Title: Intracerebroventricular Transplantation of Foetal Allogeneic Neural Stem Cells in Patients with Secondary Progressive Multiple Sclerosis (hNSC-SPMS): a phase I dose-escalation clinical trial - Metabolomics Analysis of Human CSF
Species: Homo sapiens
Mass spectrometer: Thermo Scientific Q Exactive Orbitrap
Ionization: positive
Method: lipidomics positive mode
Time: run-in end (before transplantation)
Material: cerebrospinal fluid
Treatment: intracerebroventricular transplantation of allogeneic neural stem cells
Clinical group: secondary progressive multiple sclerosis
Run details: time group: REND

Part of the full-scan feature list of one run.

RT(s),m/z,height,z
74,237.0791,3.3e4,-
74,258.9973,3.3e4,-
74,140.9856,2.8e4,-
74,218.1752,2.5e4,-
74,304.0785,2.5e4,-
75,390.3210,1.2e5,-
75,431.3476,9.5e4,-
75,455.2535,8.7e4,-
75,282.0135,4.1e4,-
75,307.0624,3.6e4,-
75,204.1165,3.5e4,-
75,139.9878,3.4e4,-
77,199.0753,2.9e4,-
77,302.9736,2.5e4,-
78,431.0036,4.5e4,-
78,596.2227,2.9e4,-
78,576.1057,2.9e4,-
79,367.0700,9.2e4,1
79,300.0238,3.0e4,-
79,611.1660,2.9e4,-
79,364.9784,2.2e4,-
80,426.9867,4.4e4,-
80,249.1847,3.3e4,-
80,350.0018,3.0e4,-
82,170.1175,7.2e4,-
82,335.1251,6.7e4,-
82,486.9953,3.7e4,-
82,301.0443,3.0e4,-
82,363.1562,2.6e4,-
82,527.3193,2.0e4,-
83,496.3394,9.1e4,-
83,301.1406,6.2e4,-
83,286.0784,4.1e4,-
83,205.0858,3.7e4,-
83,211.1439,2.8e4,-
83,182.0662,2.7e4,-
83,468.3894,2.5e4,-
83,155.1177,2.2e4,-
83,242.1234,2.0e4,-
84,322.9896,7.1e4,-
84,198.9890,4.0e4,-
84,274.2738,3.7e4,-
84,485.2728,2.4e4,-
86,169.1698,3.5e4,-
86,262.1495,3.4e4,-
86,255.2316,2.7e4,-
87,522.3550,8.4e4,-
87,577.0841,6.9e4,-
87,327.0948,4.4e4,-
87,313.1434,4.2e4,-
87,379.1300,2.5e4,-
88,561.1099,9.8e4,1
88,447.0989,8.9e4,1
88,521.1175,8.9e4,-
88,487.0924,7.3e4,-
88,346.1257,4.5e4,-
88,461.2891,4.5e4,-
88,209.0808,3.5e4,-
88,371.3155,3.1e4,-
88,206.1750,2.8e4,-
88,175.0641,2.1e4,-
89,285.2422,1.9e5,-
89,385.2431,1.3e5,-
89,405.1062,1.3e5,-
89,269.2110,4.3e4,-
89,201.0970,3.8e4,-
89,381.1666,3.8e4,-
89,135.0804,3.0e4,-
91,762.1781,3.2e4,-
92,133.0127,1.2e5,-
92,185.0856,8.7e4,-
92,418.2220,3.8e4,-
92,437.2724,3.6e4,-
92,158.1174,3.2e4,-
93,341.0167,2.1e5,-
93,359.0624,1.9e5,-
93,545.1200,1.9e5,-
93,242.0726,1.8e5,-
93,524.1814,1.5e5,-
93,243.0710,1.3e5,-
93,252.1480,1.3e5,-
93,523.0682,1.2e5,-
93,327.0559,9.5e4,-
93,265.0192,8.1e4,-
93,193.0161,7.6e4,-
93,325.0228,7.5e4,-
93,267.9978,6.9e4,-
93,234.0066,6.0e4,-
93,272.0475,6.0e4,-
93,288.2892,5.4e4,-
93,147.0625,4.9e4,-
93,299.2577,4.2e4,-
93,128.1070,4.1e4,-
93,230.2476,4.1e4,-
93,279.2318,4.0e4,-
93,398.2954,3.3e4,-
94,208.0314,2.1e5,-
94,331.1054,2.1e5,-
94,153.0032,2.0e5,-
94,308.0253,1.4e5,-
94,253.9963,1.3e5,-
94,125.1002,1.2e5,-
94,143.0550,1.1e5,-
94,345.0672,9.9e4,-
94,178.4751,6.6e4,-
94,268.0342,6.2e4,-
94,269.9775,6.2e4,-
94,206.0437,6.0e4,-
94,344.0875,5.8e4,-
94,211.9899,4.6e4,-
94,328.0905,4.5e4,-
96,285.0268,2.1e5,-
96,252.0347,2.1e5,-
96,230.9981,2.1e5,-
96,266.0867,2.0e5,-
96,133.0133,1.9e5,-
96,303.0546,1.9e5,-
96,265.0891,1.8e5,-
96,194.0298,1.8e5,-
96,253.0161,1.8e5,-
96,287.0967,1.8e5,-
96,192.9796,1.8e5,-
96,170.0341,1.7e5,-
96,177.1252,1.7e5,-
96,193.0500,1.6e5,-
96,288.0784,1.5e5,-
96,254.0139,1.3e5,-
96,235.1178,1.2e5,-
96,339.2888,1.1e5,-
96,290.0581,1.1e5,-
96,194.0704,1.0e5,-
96,134.6394,9.5e4,-
96,270.0678,9.5e4,-
96,289.0757,9.3e4,-
96,268.0889,8.6e4,-
96,208.0398,8.5e4,-
96,271.0655,7.5e4,-
96,176.9848,7.5e4,-
96,345.1017,7.4e4,-
96,295.1755,7.2e4,-
96,438.6125,7.0e4,-
96,247.0116,7.0e4,-
96,339.0926,6.5e4,-
96,291.0558,6.5e4,-
96,396.0695,6.4e4,-
96,177.1015,5.2e4,-
96,375.0769,4.5e4,-
96,329.0352,4.4e4,-
96,130.1590,3.3e4,-
97,329.1261,2.1e5,-
97,415.0872,1.8e5,-
97,433.0758,1.8e5,-
97,357.0497,1.4e5,-
97,433.0623,1.2e5,-
97,265.2522,1.0e5,-
97,159.0327,1.0e5,-
97,255.1075,9.0e4,-
97,286.0087,7.0e4,-
97,203.0763,6.2e4,-
97,327.1469,4.2e4,-
97,467.2616,3.8e4,-
97,596.2238,3.2e4,-
98,435.0550,1.5e5,-
98,449.0785,1.5e5,1
98,426.1096,1.1e5,-
98,361.0071,9.7e4,-
98,466.1040,8.2e4,-
98,382.0438,7.8e4,-
98,533.1388,6.6e4,-
98,670.2180,5.2e4,-
98,305.1094,4.8e4,-
98,358.0488,4.7e4,-
98,200.9964,4.5e4,-
98,671.2181,4.3e4,-
98,228.1593,4.0e4,-
98,206.0773,3.9e4,-
99,373.2943,2.1e5,1
99,390.3207,1.2e5,-
99,431.3476,9.9e4,-
99,473.0813,9.3e4,-
99,332.3310,3.7e4,-
102,496.4205,3.6e4,-
103,387.3101,1.9e5,-
103,558.1339,1.9e5,-
103,427.3028,9.1e4,-
103,179.0763,4.4e4,-
103,200.0229,4.2e4,-
103,556.4411,2.9e4,-
103,452.3942,2.8e4,-
104,635.1270,7.6e4,-
104,349.0002,5.4e4,-
104,297.2784,3.8e4,-
104,301.1406,3.7e4,-
104,743.2389,3.2e4,-
104,307.0622,2.6e4,-
106,221.0868,5.0e4,-
106,341.3051,3.8e4,-
106,183.0114,3.5e4,-
106,160.0453,3.4e4,-
106,330.0088,3.2e4,-
